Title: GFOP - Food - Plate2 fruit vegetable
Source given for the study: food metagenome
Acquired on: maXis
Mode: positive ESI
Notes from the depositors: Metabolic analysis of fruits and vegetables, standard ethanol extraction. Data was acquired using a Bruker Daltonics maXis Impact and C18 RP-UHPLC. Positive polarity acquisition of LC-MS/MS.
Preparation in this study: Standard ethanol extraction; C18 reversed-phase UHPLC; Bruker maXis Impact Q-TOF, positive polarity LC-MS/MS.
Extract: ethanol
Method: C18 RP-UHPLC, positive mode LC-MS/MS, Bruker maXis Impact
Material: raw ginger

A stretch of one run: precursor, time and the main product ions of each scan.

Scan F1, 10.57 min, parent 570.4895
109.0991 2
137.0574 2
160.0770 4
192.1037 5
286.2141 3
311.2598 3
313.2738 6
314.2143 3
315.2164 2
318.2035 2
346.2396 17
347.2431 4
416.3527 2
570.4904 100

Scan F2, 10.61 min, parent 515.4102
119.0867 5
131.0501 11
135.1182 5
137.0601 100
138.0620 10
151.0751 5
163.0752 41
177.0910 15
345.2767 11
513.4159 5

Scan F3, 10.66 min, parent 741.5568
189.1628 8
191.1801 11
194.1172 26
217.1945 16
328.2620 8
398.3054 100
399.3103 30
400.2894 8
493.3427 9
535.3550 22
536.3555 14
560.4501 8
739.5455 10
741.5575 51

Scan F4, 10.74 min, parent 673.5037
145.0291 8
177.0552 100
178.0584 10
195.0653 3
673.5081 11

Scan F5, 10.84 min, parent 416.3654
122.0731 2
123.0803 2
150.0678 20
151.0757 100
152.0808 16
164.0836 3
177.0919 4
191.1071 18
192.1106 4
194.1187 2
205.1228 3
336.3261 2
362.3793 5
416.3659 34

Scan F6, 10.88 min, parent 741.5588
119.0849 11
148.9951 14
189.1649 34
215.1799 20
217.1953 15
233.1891 16
328.2671 15
398.3077 100
399.3077 25
509.3774 15
597.4902 19
599.5005 12
619.4675 11
741.5585 32

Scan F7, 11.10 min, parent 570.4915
137.0591 4
151.0773 4
192.1034 11
313.2761 4
318.2079 16
323.3558 9
346.2387 12
346.3489 4
402.4110 5
420.4264 16
421.4253 6
486.4679 9
555.4203 3
570.4890 100

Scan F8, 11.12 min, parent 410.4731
109.0643 2
186.1902 4
194.1203 5
200.2029 3
242.2506 3
270.2861 4
408.4242 3
410.4696 100

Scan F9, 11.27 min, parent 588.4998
137.0593 100
138.0639 6
212.2000 12
320.2231 47
321.2248 18
348.2555 75
349.2569 14
474.3152 16
530.3783 8
558.0191 12
585.5074 16
586.4409 6
586.5163 12
588.5018 9

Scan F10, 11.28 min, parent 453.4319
83.0881 3
85.1020 5
95.0872 6
121.1028 2
123.1187 4
187.0338 5
397.4088 4
398.4145 4
453.4329 100

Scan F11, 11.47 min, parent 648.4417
177.0546 12
337.1055 10
338.1073 2
338.3077 5
394.2428 2
409.2672 3
409.7663 2
438.2879 3
447.3018 2
467.3125 3
609.5883 2
648.4435 100

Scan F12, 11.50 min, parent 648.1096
337.1041 10
338.1115 3
380.2447 2
438.2962 4
447.2921 2
467.3130 2
487.3224 2
496.3288 2
505.3382 2
632.4314 3
646.5560 2
648.1068 100

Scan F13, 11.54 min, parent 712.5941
137.0578 8
177.0926 2
261.1874 4
350.3200 3
350.3460 4
418.4070 11
419.4130 4
434.4009 100
435.4048 35
436.4129 7
437.4179 5
710.5212 2
712.5836 3

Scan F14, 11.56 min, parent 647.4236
174.0730 7
337.1049 32
338.3089 11
380.2528 7
429.2824 6
505.3273 6
608.5779 6
632.4320 6
632.7527 8
644.4398 8
644.5735 7
645.5788 6
647.4259 100

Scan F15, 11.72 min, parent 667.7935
366.3391 10
409.2669 5
651.7650 3
652.1017 3
667.7867 100

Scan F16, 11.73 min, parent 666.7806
505.3395 8
651.4485 7
664.5515 7
666.7731 100

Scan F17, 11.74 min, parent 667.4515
115.9647 2
117.0903 2
409.2681 3
423.2652 2
467.3080 2
496.3359 3
533.3378 2
651.4373 5
651.7631 2
652.1072 3
664.4739 2
665.4489 2
665.5310 3
667.4517 100

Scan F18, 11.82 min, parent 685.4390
685.4384 100

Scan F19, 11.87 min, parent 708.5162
439.2032 14
495.2692 71
496.2685 14
551.3295 92
552.3346 31
553.3390 8
607.3934 100
608.3970 34
609.4006 7
663.4561 86
664.4589 32
665.4604 11
705.8032 5
708.5174 5

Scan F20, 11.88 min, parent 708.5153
439.2077 15
495.2678 84
496.2738 22
551.3296 100
552.3358 42
553.3412 7
607.3912 83
608.3968 32
609.4047 9
663.3822 6
663.4551 76
664.4605 31
665.4597 9
687.4752 5

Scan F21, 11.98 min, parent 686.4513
389.2527 4
417.2504 4
591.3730 4
649.4258 3
671.1122 7
671.4528 4
671.7908 4
683.3970 4
683.4291 5
684.5024 3
684.5747 4
686.4519 100

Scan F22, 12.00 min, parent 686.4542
423.2722 5
475.2864 4
481.3145 4
505.3381 4
615.5004 15
616.5062 8
648.5983 5
666.6127 6
670.7838 4
671.1170 9
671.4539 6
679.4507 5
683.4529 4
686.4547 100

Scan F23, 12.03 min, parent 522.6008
131.0863 13
159.1160 6
201.1646 6
318.3171 7
374.3508 6
376.3596 7
386.3798 100
387.3796 20
388.3591 10
402.3738 7
440.4284 12
452.4312 7
508.4868 13
522.6002 78

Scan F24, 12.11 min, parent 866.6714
863.5948 1
866.6724 100

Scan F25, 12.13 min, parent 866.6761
866.4947 3
866.6718 100

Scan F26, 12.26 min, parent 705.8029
423.2639 4
452.2928 4
581.4564 6
690.1381 7
690.4669 4
690.7989 4
703.5524 4
705.8004 100

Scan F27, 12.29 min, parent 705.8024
365.1392 7
581.4604 6
690.1223 8
690.4573 6
705.8027 100

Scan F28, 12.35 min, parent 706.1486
365.1359 3
409.2779 3
438.2904 5
452.2901 3
704.5111 4
706.1484 100

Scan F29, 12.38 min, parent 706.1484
496.8405 3
563.3808 3
583.3882 3
621.4097 4
702.5504 3
704.5029 3
706.1514 100

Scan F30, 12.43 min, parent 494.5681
491.3055 6
492.2434 3
492.3078 3
494.5692 100
